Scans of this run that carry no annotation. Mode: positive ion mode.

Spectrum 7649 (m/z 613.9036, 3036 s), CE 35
286.9937 = 181
293.8802 = 160
309.2127 = 743
355.0487 = 569
357.3151 = 597
417.3615 = 355
506.1967 = 254
532.4872 = 314
543.7858 = 470
549.9863 = 497
567.9268 = 338
569.5495 = 999
572.8289 = 259
579.4199 = 299
595.1427 = 709
597.2277 = 653

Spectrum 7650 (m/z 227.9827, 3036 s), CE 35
186.9554 = 999
193.2117 = 55
208.9477 = 77
210.0800 = 175
211.0336 = 102

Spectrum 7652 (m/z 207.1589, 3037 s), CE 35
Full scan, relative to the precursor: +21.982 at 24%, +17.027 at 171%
89.0218 = 175
132.9810 = 467
145.1173 = 328
151.0198 = 999
189.1937 = 66

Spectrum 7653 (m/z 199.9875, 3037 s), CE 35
83.0653 = 41
158.8594 = 999
182.0259 = 59

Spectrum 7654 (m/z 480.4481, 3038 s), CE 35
251.0984 = 128
276.2258 = 283
289.9451 = 81
293.0847 = 416
309.2911 = 129
346.2670 = 137
378.4335 = 89
387.3415 = 81
392.4405 = 73
393.1487 = 73
394.2083 = 73
399.1229 = 153
405.0359 = 272
409.8758 = 152
421.1281 = 97
422.4770 = 89
426.2234 = 200
427.1626 = 161
434.4009 = 298
435.2481 = 349
437.0152 = 248
438.8980 = 178
444.5224 = 313
455.0747 = 137
456.0923 = 105
462.1229 = 999
463.1250 = 793
470.6831 = 198

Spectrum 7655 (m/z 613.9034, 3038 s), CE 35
223.2201 = 58
266.1740 = 147
284.9880 = 129
318.8241 = 122
357.9655 = 88
374.4134 = 52
525.1213 = 159
560.9574 = 319
577.4841 = 235
595.6464 = 999
596.4811 = 79
597.1672 = 257

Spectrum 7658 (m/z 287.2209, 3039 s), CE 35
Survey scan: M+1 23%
124.9928 = 53
174.9444 = 311
177.1225 = 75
179.1473 = 61
185.1060 = 61
198.9581 = 79
212.9625 = 140
222.9454 = 62
225.0197 = 57
229.0619 = 76
246.1462 = 132
251.2578 = 45
255.2758 = 77
259.1846 = 135
269.1038 = 999
270.1517 = 107

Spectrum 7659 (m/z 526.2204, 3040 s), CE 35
253.1082 = 84
256.1592 = 93
315.2073 = 132
345.2587 = 115
352.1468 = 101
413.3147 = 151
428.1692 = 198
452.4704 = 100
467.1428 = 170
479.3975 = 84
483.0996 = 478
490.0895 = 175
508.0757 = 999
508.9559 = 224
510.5650 = 111
517.9581 = 322

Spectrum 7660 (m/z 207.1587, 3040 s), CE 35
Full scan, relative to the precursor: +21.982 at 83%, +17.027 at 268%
89.0121 = 251
133.0701 = 582
145.0566 = 283
150.9649 = 999
189.1701 = 121
190.9851 = 44

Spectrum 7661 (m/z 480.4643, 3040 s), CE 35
155.1232 = 84
185.0824 = 84
189.0897 = 122
200.7601 = 84
206.9673 = 170
226.8844 = 190
253.3008 = 136
278.8524 = 137
281.2769 = 99
288.3524 = 114
333.8493 = 151
345.2712 = 250
349.1859 = 145
357.0087 = 92
366.3719 = 189
402.1062 = 173
415.1090 = 107
416.9872 = 160
426.8182 = 301
434.1570 = 152
437.5058 = 114
444.4837 = 296
445.0956 = 351
447.0968 = 92
462.2693 = 963
463.1414 = 999
465.3165 = 137
477.6648 = 258

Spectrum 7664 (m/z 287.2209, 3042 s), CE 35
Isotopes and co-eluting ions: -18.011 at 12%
109.0611 = 48
111.0615 = 67
125.0074 = 51
148.9641 = 71
157.0052 = 53
161.0694 = 161
168.9976 = 45
174.9392 = 241
175.9085 = 43
177.0072 = 51
185.0794 = 43
187.0469 = 101
197.1662 = 89
198.0221 = 43
222.9327 = 68
224.8956 = 109
228.2064 = 56
231.1955 = 44
240.9888 = 80
242.1727 = 70
243.2264 = 64
245.7776 = 272
251.0853 = 103
255.2321 = 108
269.0488 = 999
270.2478 = 97

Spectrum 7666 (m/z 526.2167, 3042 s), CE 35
310.8738 = 818
368.1638 = 999
386.4668 = 467
390.4129 = 615
420.0482 = 237
426.8136 = 801
434.2797 = 962
445.1177 = 285
449.4344 = 379
461.8280 = 570
467.3749 = 214
471.4173 = 221
474.9167 = 472
480.0161 = 238
482.1898 = 770
483.0755 = 406
496.1556 = 585
503.1592 = 969
509.2673 = 587

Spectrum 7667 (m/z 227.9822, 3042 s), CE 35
186.9336 = 999
193.1526 = 76
209.0832 = 52
210.1944 = 112
211.2329 = 52

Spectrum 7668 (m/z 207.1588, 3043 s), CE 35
88.9783 = 237
133.0445 = 560
145.0473 = 336
150.9456 = 999
189.2110 = 97

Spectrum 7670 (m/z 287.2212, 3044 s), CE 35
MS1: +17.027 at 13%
93.0883 = 42
124.9202 = 109
132.9458 = 64
147.0239 = 45
161.1131 = 83
167.1904 = 66
172.8689 = 56
175.0030 = 264
177.2041 = 77
185.2142 = 83
186.9439 = 77
191.0502 = 46
212.9778 = 65
224.9062 = 187
229.0903 = 115
240.8637 = 69
245.9935 = 188
251.2945 = 90
259.2869 = 75
269.1551 = 999
270.1165 = 105
277.7577 = 72

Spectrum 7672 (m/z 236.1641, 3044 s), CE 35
151.0454 = 88
165.9881 = 999

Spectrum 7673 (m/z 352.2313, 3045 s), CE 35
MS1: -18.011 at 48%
112.9346 = 71
121.1413 = 71
122.9581 = 142
130.9435 = 89
179.1097 = 59
197.1732 = 44
288.1618 = 141
288.8843 = 183
293.9971 = 119
311.0596 = 153
316.2776 = 59
334.1446 = 999
335.0778 = 107

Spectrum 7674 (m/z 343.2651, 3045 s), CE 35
298.1186 = 44
325.2758 = 999

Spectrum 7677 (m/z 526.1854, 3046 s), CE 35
154.8870 = 45
255.0930 = 102
338.1478 = 147
352.1313 = 123
395.1083 = 130
427.9840 = 51
463.9678 = 196
465.9698 = 91
480.9847 = 74
483.2562 = 85
484.4689 = 51
489.5252 = 107
502.8550 = 140
505.8936 = 124
507.7936 = 999
508.7679 = 91

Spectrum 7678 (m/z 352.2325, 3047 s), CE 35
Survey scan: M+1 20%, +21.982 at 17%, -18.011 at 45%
113.1229 = 74
125.0308 = 56
168.9830 = 100
189.9407 = 72
221.0551 = 45
255.1042 = 63
263.1357 = 56
270.8665 = 59
282.7852 = 155
289.1575 = 167
293.1467 = 97
308.0937 = 102
311.0098 = 240
324.0503 = 266
328.7307 = 52
334.1876 = 999
334.8335 = 96

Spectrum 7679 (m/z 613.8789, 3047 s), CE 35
208.0712 = 276
355.1089 = 307
356.9969 = 888
358.2999 = 378
367.9011 = 999
397.3058 = 134
402.6646 = 163
413.4325 = 599
421.3544 = 219
439.2708 = 336
443.2704 = 990
545.2918 = 119
555.0129 = 369
560.5015 = 320
572.9656 = 250
595.2158 = 813
595.8289 = 800

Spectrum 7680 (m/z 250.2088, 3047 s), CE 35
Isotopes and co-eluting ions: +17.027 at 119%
114.8463 = 107
115.9363 = 196
120.9337 = 46
135.9272 = 106
150.0906 = 59
163.8240 = 64
173.1260 = 202
173.9559 = 627
176.0518 = 55
180.2058 = 59
203.9492 = 222
207.0892 = 47
208.9855 = 999
214.9903 = 58
222.1297 = 50
226.7816 = 163
232.0293 = 620
233.0397 = 185
233.9432 = 76

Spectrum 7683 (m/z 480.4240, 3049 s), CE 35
138.9999 = 323
168.8644 = 190
194.8911 = 145
208.8764 = 353
212.1608 = 390
261.2732 = 310
308.1623 = 156
315.0993 = 254
336.8108 = 597
340.7606 = 309
351.4178 = 300
392.2935 = 564
393.2128 = 234
395.2733 = 179
401.1041 = 123
407.0115 = 256
422.1193 = 999
422.8814 = 145
427.0334 = 300
427.7110 = 430
433.6852 = 134
434.3900 = 267
444.0860 = 145
445.1228 = 234
452.9784 = 211
460.0434 = 142
462.1644 = 492
463.4689 = 756

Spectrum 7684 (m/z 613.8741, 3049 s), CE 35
175.0480 = 173
304.3062 = 161
309.3824 = 148
409.2903 = 174
439.3530 = 112
497.6986 = 368
508.4540 = 490
518.8901 = 125
548.2346 = 147
553.0850 = 999
559.8123 = 310
568.6953 = 565
578.3718 = 198
595.5256 = 548

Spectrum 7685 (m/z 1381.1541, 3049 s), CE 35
1362.0640 = 859
1363.8384 = 999

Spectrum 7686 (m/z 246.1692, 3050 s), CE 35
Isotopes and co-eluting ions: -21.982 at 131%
183.1317 = 106
204.8611 = 999
211.1885 = 115
214.0653 = 63
223.0376 = 117
229.0108 = 989

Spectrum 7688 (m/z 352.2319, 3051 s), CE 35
112.9938 = 120
115.1422 = 56
122.9523 = 93
169.0159 = 66
193.9845 = 88
280.2265 = 48
293.1147 = 54
294.2426 = 46
310.9244 = 60
334.3420 = 999

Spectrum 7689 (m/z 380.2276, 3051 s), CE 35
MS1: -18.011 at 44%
111.1470 = 79
113.0481 = 57
147.1854 = 90
170.9026 = 75
192.0208 = 63
251.9125 = 44
286.0748 = 53
292.2239 = 198
293.2181 = 86
296.0187 = 46
320.3728 = 144
339.2250 = 147
344.4008 = 82
352.1088 = 99
356.7564 = 56
362.3134 = 999
363.2191 = 404

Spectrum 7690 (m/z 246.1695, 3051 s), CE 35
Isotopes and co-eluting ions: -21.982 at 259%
182.9800 = 42
204.9807 = 760
211.0771 = 96
222.9091 = 144
224.9784 = 44
228.2409 = 226
228.9176 = 999

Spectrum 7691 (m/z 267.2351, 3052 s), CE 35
109.0762 = 51
123.0368 = 116
133.1110 = 51
149.0551 = 90
150.8862 = 58
155.1607 = 102
165.0975 = 72
167.0001 = 49
169.1488 = 174
171.1638 = 64
179.1743 = 46
209.0014 = 165
211.0797 = 107
221.2031 = 48
225.1087 = 64
231.0421 = 54
234.8588 = 174
239.1070 = 45
249.0893 = 999
250.1720 = 199
251.1698 = 188

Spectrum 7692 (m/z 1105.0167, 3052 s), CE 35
669.3491 = 999
972.1407 = 472

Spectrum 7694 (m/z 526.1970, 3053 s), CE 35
212.1868 = 193
271.0950 = 237
323.2864 = 226
386.3479 = 282
428.1185 = 450
438.5248 = 272
452.0576 = 91
468.3478 = 292
483.2892 = 539
484.9638 = 999
490.0967 = 565
506.3140 = 125
507.4455 = 551
508.5123 = 466
509.2247 = 479

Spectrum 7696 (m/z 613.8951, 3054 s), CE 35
369.2816 = 338
521.1940 = 286
526.0338 = 194
553.2441 = 178
554.5591 = 636
568.0164 = 511
570.9280 = 162
571.8240 = 162
595.2380 = 999
597.9913 = 194

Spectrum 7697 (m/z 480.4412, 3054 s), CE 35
150.9460 = 515
159.2039 = 246
165.0936 = 379
223.2023 = 162
227.1211 = 98
237.0831 = 130
267.1622 = 695
284.3372 = 325
311.9781 = 281
315.2636 = 174
321.1406 = 87
323.1730 = 302
334.1040 = 270
348.9830 = 98
351.0924 = 120
416.9677 = 735
419.9965 = 162
426.7661 = 472
435.0110 = 109
436.4736 = 173
443.9812 = 474
445.4350 = 422
448.3335 = 108
451.5395 = 184
457.9607 = 141
462.2557 = 999
463.5260 = 637

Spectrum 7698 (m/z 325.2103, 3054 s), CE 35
268.1546 = 410
269.1464 = 999
307.1238 = 72

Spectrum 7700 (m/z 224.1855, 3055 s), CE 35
182.8819 = 830
207.0275 = 999
208.0327 = 165

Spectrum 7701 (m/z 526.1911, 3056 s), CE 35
160.9267 = 134
261.0058 = 177
293.0143 = 643
381.7066 = 239
424.2358 = 219
468.1600 = 137
480.0836 = 185
482.2228 = 354
485.1852 = 463
490.1552 = 305
491.2961 = 125
502.3128 = 229
508.0092 = 999
509.2479 = 259
516.7421 = 367

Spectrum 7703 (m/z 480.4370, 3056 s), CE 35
151.0709 = 257
156.8745 = 132
183.1952 = 176
197.0367 = 261
217.1666 = 202
223.2083 = 605
269.8103 = 176
277.1485 = 123
283.1003 = 503
285.3283 = 408
320.8569 = 220
349.3488 = 159
379.1482 = 317
419.6527 = 419
420.3303 = 140
423.3970 = 167
427.1156 = 123
433.9522 = 246
435.0959 = 290
436.4849 = 469
438.4710 = 398
443.1032 = 271
444.5176 = 593
445.3639 = 274
459.5138 = 156
462.1667 = 999
463.2843 = 517
465.6503 = 133

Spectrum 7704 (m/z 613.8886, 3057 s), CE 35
191.0513 = 417
272.0764 = 413
282.1980 = 500
293.3299 = 209
355.4403 = 563
411.8726 = 208
499.5925 = 453
507.0080 = 369
512.3862 = 535
515.2261 = 495
525.6263 = 646
526.9161 = 250
547.4792 = 289
553.7115 = 999
557.3963 = 234
567.0069 = 418
569.4225 = 292
591.8875 = 627
596.1620 = 912
606.1741 = 830

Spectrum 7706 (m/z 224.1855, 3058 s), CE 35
182.9128 = 808
200.7725 = 56
207.0250 = 999
208.0805 = 193

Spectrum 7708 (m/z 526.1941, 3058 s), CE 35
173.9270 = 120
195.7747 = 256
271.2875 = 238
304.8597 = 112
307.8981 = 177
336.4173 = 462
338.1699 = 112
340.3069 = 130
391.9490 = 94
416.0235 = 204
425.7719 = 373
436.3268 = 68
437.0534 = 121
463.2252 = 96
465.1254 = 155
467.3087 = 315
472.7800 = 112
484.7451 = 146
490.4091 = 69
501.6548 = 145
508.1962 = 999
508.9045 = 137

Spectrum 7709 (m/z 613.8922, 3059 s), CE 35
312.9071 = 426
352.7817 = 365
357.1682 = 999
357.7795 = 149
381.2177 = 150
428.0043 = 404
442.1594 = 556
451.3254 = 267
470.6789 = 404
525.6720 = 352
560.1777 = 202
568.7474 = 152
585.4059 = 354
595.1283 = 235

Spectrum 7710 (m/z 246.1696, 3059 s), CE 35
204.9469 = 559
211.0352 = 59
222.8205 = 64
228.8225 = 999

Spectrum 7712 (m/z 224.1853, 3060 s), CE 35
182.9290 = 764
200.8232 = 60
207.0806 = 999
208.1410 = 152

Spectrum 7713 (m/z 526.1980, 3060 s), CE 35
224.9247 = 360
279.1635 = 347
302.3577 = 334
312.9705 = 126
324.3403 = 125
351.4011 = 155
393.0773 = 294
438.2144 = 279
450.4365 = 182
466.1576 = 616
469.2193 = 165
472.3705 = 299
483.0311 = 583
496.0127 = 358
507.7618 = 999
508.8133 = 344

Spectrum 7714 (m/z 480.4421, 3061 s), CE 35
139.1748 = 89
199.1567 = 197
229.0416 = 129
267.0667 = 179
309.0413 = 176
311.1886 = 99
339.3803 = 109
348.3121 = 255
362.9711 = 119
379.1769 = 307
382.3572 = 197
387.8551 = 256
393.3576 = 99
421.2651 = 156
427.1076 = 219
433.8151 = 99
434.5201 = 275
444.2570 = 286
445.1582 = 489
450.4939 = 219
462.0593 = 692
463.1686 = 999
464.8387 = 149
465.7259 = 365
472.1380 = 922

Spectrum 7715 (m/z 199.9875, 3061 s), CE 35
158.9814 = 999
182.1187 = 49

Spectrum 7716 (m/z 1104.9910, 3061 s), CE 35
682.1813 = 290
997.7471 = 435
1061.8097 = 999
1089.0740 = 231
1091.1475 = 438

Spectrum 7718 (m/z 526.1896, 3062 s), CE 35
152.8907 = 233
276.7595 = 270
351.1688 = 67
353.3400 = 289
365.2823 = 152
372.3972 = 108
402.6699 = 155
425.2238 = 231
438.5335 = 145
453.3683 = 106
482.8204 = 567
507.5194 = 77
508.5295 = 999
509.5703 = 89

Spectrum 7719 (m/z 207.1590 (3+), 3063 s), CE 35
88.9905 = 166
133.0391 = 448
145.0765 = 279
150.9921 = 999
189.1018 = 68

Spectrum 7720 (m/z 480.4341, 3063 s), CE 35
165.0032 = 176
192.9640 = 163
215.1021 = 117
223.0888 = 176
263.2139 = 126
283.7800 = 232
336.9283 = 262
350.3583 = 252
379.2579 = 143
382.2018 = 225
383.2820 = 360
389.4330 = 164
393.1480 = 127
399.8226 = 208
405.9306 = 154
416.2180 = 133
420.9683 = 133
423.0227 = 225
425.6707 = 213
426.7686 = 328
432.2126 = 156
439.2072 = 500
445.0863 = 216
449.0680 = 559
456.0673 = 215
462.1727 = 999
463.5067 = 183
471.1365 = 723

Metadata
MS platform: LTQ-FT (Thermo Fisher Scientific)
Sample: blank or medium control
Study: LC-MS analysis of parsley
